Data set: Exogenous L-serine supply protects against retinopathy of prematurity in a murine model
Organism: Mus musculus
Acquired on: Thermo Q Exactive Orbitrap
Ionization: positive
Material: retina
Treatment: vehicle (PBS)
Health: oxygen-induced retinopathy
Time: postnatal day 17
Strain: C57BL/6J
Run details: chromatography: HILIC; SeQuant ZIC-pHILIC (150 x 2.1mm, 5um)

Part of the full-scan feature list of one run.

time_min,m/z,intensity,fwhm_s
12.80,111.0554,8.6e4,62
12.80,263.0864,5.4e4,14
12.80,336.0677,4.9e4,8
12.80,129.1021,3.8e4,14
12.80,325.1186,3.2e4,18
12.80,278.0624,2.8e4,6
12.80,221.8522,2.4e4,15
12.80,187.1257,2.4e4,17
12.80,320.1077,2.4e4,8
12.80,88.4583,2.2e4,7
12.82,299.0838,9.9e4,9
12.82,260.0754,9.2e4,10
12.82,127.0977,6.5e4,30
12.82,214.0701,5.5e4,9
12.82,84.0812,4.7e4,13
12.82,168.0649,3.3e4,14
12.82,309.1280,3.1e4,18
12.82,135.0801,2.7e4,23
12.82,303.0463,2.4e4,11
12.84,72.0562,1.6e5,11
12.84,100.0508,1.2e5,11
12.84,121.9661,1.1e5,56
12.84,73.0402,6.0e4,10
12.84,444.0305,4.9e4,11
12.84,346.0397,4.6e4,10
12.84,283.1157,3.5e4,10
12.84,278.0986,3.4e4,9
12.84,259.0915,2.7e4,6
12.87,118.0377,2.3e5,10
12.87,87.0794,3.2e4,11
12.87,135.0220,2.8e4,8
12.87,73.0636,2.7e4,11
12.87,291.0704,2.2e4,23
12.90,198.0518,1.5e5,11
12.90,153.0455,3.2e4,10
12.90,86.0717,2.5e4,10
12.90,173.0203,2.3e4,9
12.90,294.0394,2.2e4,7
12.92,118.0861,2.1e5,18
12.92,238.0441,1.2e5,11
12.92,238.0370,1.0e5,11
12.92,350.1546,6.6e4,12
12.92,250.9868,4.1e4,22
12.92,195.0021,2.7e4,10
12.92,218.9738,2.4e4,10
12.92,122.0963,2.2e4,25
12.94,176.9609,1.4e5,12
12.94,336.1388,1.0e5,9
12.94,132.1048,1.0e5,10
12.94,192.0317,5.1e4,15
12.94,360.1487,4.4e4,11
12.94,197.9877,4.3e4,31
12.94,137.0454,3.6e4,30
12.94,204.0858,3.3e4,10
12.98,248.0754,1.6e5,7
12.98,161.1298,1.0e5,15
12.98,138.0547,3.4e4,28
12.98,268.1030,3.3e4,33
12.98,172.0962,2.7e4,31
12.98,91.0546,2.4e4,28
13.00,241.1285,1.6e5,13
13.00,101.0600,7.7e4,15
13.00,132.0657,5.0e4,7
13.00,243.0255,3.6e4,12
13.00,338.0748,3.0e4,5
13.03,131.0813,8.9e4,9
13.03,136.0213,2.7e4,27
13.05,130.0609,1.9e5,8
13.05,220.0029,1.2e5,31
13.05,159.1117,2.8e4,5
13.05,136.1025,2.2e4,30
13.07,116.0706,2.3e5,14
13.07,164.0077,2.0e5,26
13.07,343.0111,1.2e5,18
13.07,261.0360,1.1e5,11
13.07,244.0391,7.6e4,12
13.07,213.1225,4.6e4,26
13.07,116.0635,3.8e4,67
13.07,130.0973,3.2e4,8
13.07,156.1123,3.1e4,11
13.07,589.0281,2.5e4,8
13.07,203.1383,2.5e4,7
13.07,145.9788,2.2e4,33
13.10,160.0966,2.5e5,6
13.10,70.0657,2.2e5,8
13.10,160.1702,2.1e5,13
13.10,424.0629,1.4e5,10
13.10,115.0866,1.4e5,11
13.10,132.1015,1.0e5,22
13.10,367.0470,5.1e4,14
13.10,159.0404,4.8e4,9
13.10,141.0655,3.8e4,11
13.10,133.0968,3.5e4,10
13.10,446.0453,3.0e4,15
13.12,355.0174,1.1e5,6
13.12,114.0549,1.1e5,11
13.12,466.0195,8.3e4,10
13.12,198.0841,7.5e4,14
13.12,744.0810,6.5e4,10
13.12,176.1447,5.8e4,9
